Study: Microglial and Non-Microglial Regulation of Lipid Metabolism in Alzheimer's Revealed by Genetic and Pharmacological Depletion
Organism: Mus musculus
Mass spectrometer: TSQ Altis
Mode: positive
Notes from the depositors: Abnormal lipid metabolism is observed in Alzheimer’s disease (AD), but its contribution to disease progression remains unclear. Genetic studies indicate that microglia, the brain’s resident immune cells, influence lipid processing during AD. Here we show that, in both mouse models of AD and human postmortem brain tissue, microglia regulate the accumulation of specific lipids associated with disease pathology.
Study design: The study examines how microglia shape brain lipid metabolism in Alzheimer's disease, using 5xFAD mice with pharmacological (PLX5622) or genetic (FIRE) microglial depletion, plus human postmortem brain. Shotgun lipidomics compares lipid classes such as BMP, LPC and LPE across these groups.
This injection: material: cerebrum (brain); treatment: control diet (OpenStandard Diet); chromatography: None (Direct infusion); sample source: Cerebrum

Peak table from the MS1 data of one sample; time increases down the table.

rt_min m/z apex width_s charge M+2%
0.37 968.3 2.0e5 3 - -
0.37 882.1 2.0e5 18 - -
0.37 908.2 1.9e5 22 1 -
0.37 966.1 1.8e5 7 - -
0.37 664.6 1.8e5 3 - -
0.37 933.4 1.6e5 13 - -
0.39 824.8 4.4e5 5 1 -
0.39 827.8 4.3e5 24 - -
0.39 712.7 2.8e5 6 - -
0.39 865.3 2.7e5 21 - -
0.39 981.2 2.4e5 13 - -
0.39 984.3 2.2e5 10 - -
0.39 884.2 2.2e5 8 - -
0.39 928.5 1.9e5 21 - -
0.39 980.4 1.7e5 13 - -
0.40 716.5 3.2e5 24 - -
0.40 720.6 2.7e5 22 - -
0.40 950.6 2.3e5 8 1 -
0.40 929.6 2.3e5 26 - -
0.40 963.5 2.0e5 51 - -
0.40 615.7 1.6e5 11 - -
0.41 750.8 7.2e5 10 - -
0.41 892.9 2.2e5 14 - -
0.41 958.1 2.0e5 14 - -
0.41 957.2 1.9e5 9 - -
0.41 933.7 1.9e5 10 - -
0.41 618.0 1.5e5 14 - -
0.43 952.6 2.4e5 14 - -
0.43 921.7 2.3e5 42 - -
0.43 888.0 2.2e5 14 - -
0.43 703.5 2.1e5 35 - -
0.43 994.3 2.0e5 26 - -
0.44 871.5 3.1e5 27 - -
0.44 876.2 2.5e5 6 - -
0.44 942.9 2.4e5 6 - -
0.44 883.8 2.2e5 6 - -
0.44 982.5 2.0e5 19 - -
0.44 602.4 1.6e5 26 - -
0.44 608.6 1.1e5 26 - -
0.45 645.6 3.5e5 6 - -
0.45 872.2 2.3e5 9 - -
0.45 924.6 2.1e5 40 - -
0.45 961.6 2.0e5 19 - -
0.45 919.0 2.0e5 14 - -
0.45 959.0 1.9e5 6 - -
0.45 715.3 1.9e5 5 - -
0.45 609.9 1.3e5 6 - -
0.47 914.5 2.8e5 7 - -
0.47 919.8 2.5e5 9 - -
0.47 969.9 2.3e5 28 - -
0.47 940.1 2.2e5 9 - -
0.47 644.1 1.2e5 8 - -
0.48 691.1 3.4e5 21 - -
0.48 918.6 2.4e5 24 - -
0.48 973.8 2.3e5 16 - -
0.48 638.9 2.2e5 22 - -
0.48 997.4 2.1e5 5 - -
0.48 640.3 2.1e5 11 - -
0.48 921.2 2.0e5 19 - -
0.48 982.8 2.0e5 6 - -
0.49 942.5 2.3e5 11 - -
0.49 874.4 2.2e5 14 - -
0.49 907.4 2.2e5 19 - -
0.49 883.1 2.1e5 21 - -
0.49 964.3 1.9e5 25 - -
0.51 862.3 3.2e5 5 1 -
0.51 719.1 2.7e5 9 - -
0.51 993.0 2.2e5 27 - -
0.51 978.4 2.1e5 22 - -
0.51 632.8 2.0e5 6 - -
0.51 647.7 2.0e5 5 - -
0.51 990.2 2.0e5 21 - -
0.51 635.1 1.3e5 14 - -
0.51 619.8 1.2e5 14 - -
0.52 988.1 2.3e5 40 - -
0.52 905.6 2.2e5 8 - -
0.52 714.8 1.8e5 16 - -
0.52 981.7 1.8e5 13 - -
0.52 922.9 1.8e5 6 - -
0.52 930.3 1.6e5 10 - -
0.53 894.6 2.5e5 42 - -
0.53 932.5 2.5e5 55 - -
0.53 927.3 2.3e5 12 - -
0.53 954.0 2.0e5 15 - -
0.53 641.9 1.3e5 8 - -
0.53 665.1 1.2e5 10 - -
0.53 665.9 1.1e5 5 - -
0.55 870.0 3.3e5 5 - -
0.55 888.8 2.6e5 5 - -
0.55 924.1 2.5e5 11 1 -
0.55 951.0 2.0e5 6 - -
0.55 952.2 1.9e5 14 - -
0.55 966.2 1.8e5 30 - -
0.55 637.9 1.4e5 22 - -
0.56 606.0 1.5e5 14 - -
0.56 618.0 1.4e5 14 - -
0.56 685.0 1.3e5 10 - -
0.56 606.9 1.1e5 19 - -
0.57 967.5 2.7e5 12 - -
0.57 651.2 2.4e5 8 - -
0.57 641.0 2.3e5 7 - -
0.57 997.1 2.1e5 30 - -
0.57 961.9 2.1e5 11 - -
0.57 617.1 1.9e5 14 - -
0.57 656.0 1.6e5 9 - -
0.57 614.7 1.2e5 11 - -
0.59 935.8 2.1e5 32 - -
0.59 885.3 2.1e5 18 - -
0.59 998.8 2.0e5 22 - -
0.60 623.1 3.0e5 9 - -
0.60 887.0 2.2e5 7 - -
0.60 912.4 2.1e5 10 - -
0.60 911.2 2.0e5 21 - -
0.60 979.6 1.9e5 7 - -
0.60 615.4 1.9e5 25 - -
0.60 628.7 1.8e5 14 - -
0.60 922.1 1.6e5 9 - -
0.60 634.7 1.5e5 10 - -
0.61 750.0 4.6e5 3 - -
0.61 827.1 3.4e5 10 - -
0.61 630.7 2.6e5 17 - -
0.61 907.8 2.1e5 9 - -
0.61 602.8 1.6e5 21 - -
0.61 619.0 1.6e5 28 - -
0.61 612.4 1.5e5 14 - -
0.61 625.9 1.2e5 6 - -
0.63 667.4 2.5e5 13 - -
0.63 688.5 2.5e5 26 - -
0.63 916.5 2.3e5 23 - -
0.63 926.4 2.2e5 36 - -
0.63 985.2 2.2e5 20 - -
0.63 672.0 2.0e5 15 - -
0.63 948.2 1.7e5 19 - -
0.63 991.3 1.7e5 14 - -
0.63 630.4 1.7e5 15 - -
0.63 610.3 1.4e5 39 - -
0.64 846.8 3.5e5 7 - -
0.64 601.6 2.5e5 8 - -
0.64 915.9 2.4e5 25 - -
0.64 997.9 2.0e5 12 - -
0.64 949.3 2.0e5 53 - -
0.65 860.2 3.1e5 21 - -
0.65 898.0 3.0e5 10 - -
0.65 878.3 2.7e5 17 - -
0.65 957.3 2.1e5 10 - -
0.65 881.9 2.0e5 16 - -
0.65 919.5 2.0e5 10 - -
0.65 955.8 1.8e5 11 - -
0.65 648.9 1.7e5 22 1 -
0.65 628.3 1.4e5 5 - -
0.65 643.6 1.4e5 4 - -
0.67 690.7 2.7e5 14 - -
0.67 889.9 2.6e5 62 - -
0.67 877.8 2.5e5 14 - -
0.67 668.6 2.2e5 6 - -
0.67 960.8 2.0e5 20 - -
0.67 936.4 2.0e5 17 - -
0.67 650.7 1.7e5 10 - -
0.67 987.1 1.6e5 9 - -
0.67 642.3 1.2e5 14 - -
0.68 719.2 2.7e5 10 - -
0.68 718.1 2.5e5 19 - -
0.68 963.0 2.0e5 17 - -
0.68 966.8 2.0e5 17 - -
0.68 974.0 1.9e5 8 - -
0.68 938.2 1.8e5 6 - -
0.68 629.1 1.8e5 6 - -
0.68 648.2 1.6e5 7 - -
0.68 924.1 1.5e5 5 - -
0.68 662.1 1.3e5 10 - -
0.69 888.6 2.7e5 34 - -
0.69 890.5 2.5e5 13 - -
0.69 903.9 2.2e5 6 - -
0.69 944.2 1.8e5 14 - -
0.69 678.0 1.8e5 18 - -
0.71 953.6 2.3e5 43 - -
0.71 944.7 2.2e5 8 - -
0.71 607.5 1.4e5 15 - -
0.72 867.5 2.4e5 33 - -
0.72 910.2 1.8e5 12 - -
0.72 619.4 1.3e5 6 - -
0.73 864.8 2.7e5 9 - -
0.73 882.5 2.5e5 35 - -
0.73 914.3 2.4e5 6 - -
0.73 953.1 2.2e5 19 - -
0.73 990.7 2.1e5 14 - -
0.73 627.8 1.4e5 10 - -
0.75 601.3 3.2e5 24 - -
0.75 894.1 2.3e5 9 - -
0.75 991.7 2.2e5 63 - -
0.75 976.1 2.1e5 16 - -
0.75 928.1 2.1e5 22 - -
0.75 906.7 2.0e5 11 - -
0.75 935.3 2.0e5 20 - -
0.75 663.2 1.8e5 23 - -
0.76 956.4 2.2e5 32 - -
0.76 982.2 1.9e5 9 - -
0.76 978.1 1.7e5 6 - -
0.78 748.8 7.9e5 9 - -
0.78 898.3 2.5e5 6 - -
0.78 993.7 2.3e5 18 - -
0.78 923.6 2.2e5 40 - -
0.78 881.0 2.2e5 14 - -
0.78 635.1 1.9e5 29 1 -
0.79 943.9 2.0e5 17 - -
0.79 986.0 1.8e5 13 - -
0.79 997.4 1.7e5 13 - -
0.79 703.2 1.7e5 5 - -
0.79 637.6 1.5e5 5 - -
0.79 616.1 1.4e5 8 - -
0.79 602.1 1.3e5 9 - -
0.80 913.1 2.4e5 14 - -
0.80 929.0 2.3e5 14 - -
0.80 964.6 2.2e5 22 - -
0.80 955.7 2.1e5 16 - -
0.80 907.1 2.0e5 14 - -
0.80 917.2 2.0e5 10 - -
0.80 957.5 1.8e5 10 - -
0.80 933.0 1.6e5 34 - -
0.80 638.5 1.3e5 11 - -
0.82 973.5 2.2e5 60 - -
0.82 956.9 2.0e5 8 - -
0.82 896.0 1.8e5 14 - -
0.82 628.6 1.7e5 9 - -
0.83 746.8 9.9e5 4 - -
0.83 750.8 6.8e5 6 - -
0.83 727.3 3.2e5 9 - -
0.83 929.9 2.4e5 30 - -
0.83 878.0 2.3e5 9 - -
0.83 918.4 2.1e5 24 - -
0.83 975.3 1.9e5 37 - -
0.83 880.1 1.9e5 11 - -
0.83 691.7 1.6e5 6 - -
0.83 615.2 1.6e5 24 - -
0.83 645.1 1.5e5 14 - -
0.83 973.0 1.5e5 6 - -
0.83 657.9 1.4e5 14 - -
0.84 944.4 2.7e5 24 - -
0.84 886.6 2.6e5 39 - -
0.84 825.9 2.6e5 5 - -
0.84 934.0 2.1e5 21 - -
0.84 976.7 2.0e5 39 - -
0.84 993.1 2.0e5 16 - -
0.84 937.4 1.9e5 4 - -
0.84 686.8 1.9e5 12 - -
0.84 609.0 1.5e5 17 - -
0.86 947.8 2.5e5 18 1 -
0.86 873.1 2.4e5 18 - -
0.86 989.2 2.1e5 26 - -
0.86 968.6 2.1e5 9 - -
0.86 960.6 2.1e5 26 - -
0.87 687.7 2.6e5 15 - -
0.87 879.3 2.5e5 11 - -
0.87 923.1 2.3e5 14 1 -
0.87 984.5 2.2e5 27 - -
0.87 952.4 2.1e5 6 - -
0.87 973.4 2.1e5 9 - -
0.87 982.5 2.0e5 23 - -
0.87 981.9 1.9e5 6 - -
0.87 657.0 1.8e5 12 - -
0.87 996.6 1.8e5 18 - -
0.87 640.5 1.8e5 45 - -
0.87 636.5 1.3e5 9 - -
0.88 719.5 2.7e5 26 - -
0.88 925.8 2.1e5 39 - -
0.88 964.0 1.9e5 23 1 -
0.88 625.6 1.8e5 6 - -
0.88 991.1 1.7e5 13 - -
0.88 610.8 1.4e5 8 - -
0.90 864.6 3.6e5 54 - -
0.90 667.6 2.6e5 27 - -
0.90 939.0 2.2e5 44 - -
0.90 978.8 2.1e5 18 - -
0.90 972.5 2.1e5 22 - -
0.90 933.4 2.0e5 20 - -
0.90 994.1 2.0e5 13 - -
0.90 619.4 1.9e5 14 - -
0.90 976.9 1.9e5 22 - -
0.90 627.2 1.7e5 12 - -
0.90 633.9 1.4e5 10 - -
0.91 822.7 8.1e5 23 - -
0.91 826.3 4.4e5 16 1 -
0.91 744.8 3.6e5 14 - -
0.91 677.5 2.7e5 8 - -
0.91 970.2 2.3e5 9 1 -
0.91 931.0 2.2e5 19 - -
0.91 887.8 2.1e5 17 - -
0.91 715.3 2.0e5 23 - -
0.91 983.1 1.7e5 18 - -
0.91 960.1 1.7e5 10 - -
0.91 659.1 1.7e5 28 - -
0.91 605.2 1.6e5 5 - -
0.91 644.3 1.4e5 14 - -
0.92 853.6 3.6e5 11 - -
0.92 903.5 2.6e5 50 1 -
0.92 624.3 2.2e5 6 - -
0.92 965.8 2.2e5 7 - -
0.92 996.2 2.0e5 25 - -
0.92 956.0 1.3e5 7 - -
0.92 664.4 1.3e5 4 - -
0.92 638.3 1.3e5 14 - -
0.92 608.5 1.1e5 10 - -
0.94 750.8 7.7e5 3 - -
0.94 896.9 3.0e5 10 - -
0.94 980.6 2.4e5 20 - -
0.94 929.4 2.4e5 10 - -
0.94 874.2 2.2e5 38 - -
0.94 909.8 2.0e5 26 - -
0.94 937.5 2.0e5 10 - -
0.94 981.3 1.9e5 19 - -
0.95 882.9 2.4e5 8 - -
0.95 995.7 2.3e5 34 - -
0.95 920.3 2.2e5 21 - -
0.95 990.8 2.2e5 15 - -
0.95 655.7 2.1e5 15 - -
0.95 946.1 2.0e5 10 - -
0.95 940.1 2.0e5 30 - -
0.95 658.4 2.0e5 32 - -
0.95 637.6 1.8e5 10 - -
0.95 666.1 1.3e5 27 - -
0.96 621.3 2.9e5 34 - -
0.96 979.5 2.4e5 6 - -
0.96 859.8 2.4e5 6 - -
0.96 965.4 2.1e5 27 - -
0.96 639.0 2.0e5 7 - -
0.96 937.0 2.0e5 9 - -
0.96 999.4 1.8e5 17 - -
0.98 992.9 2.4e5 15 - -
0.98 727.3 2.3e5 5 - -
0.98 922.7 1.8e5 8 - -
0.98 929.0 1.8e5 6 - -
0.98 935.7 1.6e5 26 - -
0.98 636.9 1.6e5 14 - -
0.99 689.0 2.7e5 7 - -
0.99 882.4 2.6e5 2 1 -
0.99 876.0 2.5e5 16 - -
0.99 633.4 2.1e5 62 - -
0.99 950.4 2.0e5 19 - -
0.99 617.0 1.6e5 6 - -
1.00 916.7 2.5e5 33 - -
1.00 910.7 2.2e5 38 - -
1.00 941.3 2.2e5 12 - -
1.00 961.1 1.8e5 8 - -
1.02 689.8 2.1e5 12 - -
1.03 688.1 2.5e5 18 - -
1.03 618.6 1.9e5 11 - -
1.04 830.1 4.3e5 5 - -
1.04 911.8 2.4e5 69 - -
1.04 906.7 2.2e5 31 - -
1.04 984.1 1.8e5 10 - -
1.06 866.6 3.1e5 36 - -
1.06 869.7 3.0e5 26 - -
1.06 729.1 2.7e5 8 - -
1.06 863.4 2.5e5 27 - -
1.06 980.1 2.2e5 18 - -
1.06 621.6 2.0e5 14 - -
1.06 959.2 1.9e5 10 - -
1.06 954.3 1.9e5 34 - -
1.06 663.5 1.7e5 51 - -
1.06 685.6 1.4e5 10 - -
1.07 898.3 2.7e5 7 - -
1.07 927.5 2.1e5 31 - -
1.07 893.9 2.0e5 4 - -
1.07 606.0 1.3e5 16 - -
1.08 970.6 3.3e5 18 - -
1.08 853.9 2.3e5 5 - -
1.08 905.4 2.2e5 29 - -
1.08 931.9 2.2e5 17 - -
1.08 630.9 1.7e5 17 - -
1.08 603.1 1.6e5 17 - -
1.08 671.5 1.5e5 4 - -
1.08 634.4 1.4e5 21 - -
1.10 749.9 6.4e5 11 - -
1.10 862.8 3.1e5 25 - -
1.10 914.3 2.7e5 4 - -
1.10 968.7 2.4e5 17 - -
1.10 964.3 2.1e5 12 - -
1.10 978.4 2.0e5 31 - -
1.10 965.8 1.9e5 13 - -
1.10 628.6 1.6e5 40 - -
1.11 858.3 3.2e5 10 - -
1.11 998.7 2.2e5 46 - -
1.11 882.8 2.2e5 7 - -
1.11 940.7 2.2e5 63 - -
1.11 929.5 2.2e5 12 - -
1.11 958.1 1.9e5 38 - -
1.11 953.2 1.8e5 18 - -
1.11 640.0 1.6e5 4 - -
1.11 641.0 1.3e5 10 - -
1.12 690.2 2.9e5 7 - -
1.12 945.6 2.2e5 31 - -
1.12 889.3 2.2e5 22 - -
1.12 985.8 2.1e5 7 - -
1.12 686.9 2.1e5 18 - -
1.12 615.6 2.0e5 6 - -
1.12 657.2 1.6e5 6 - -
1.12 618.9 1.4e5 5 - -
1.12 650.9 1.4e5 6 - -
1.12 614.0 1.3e5 9 - -
1.14 867.6 2.9e5 22 - -
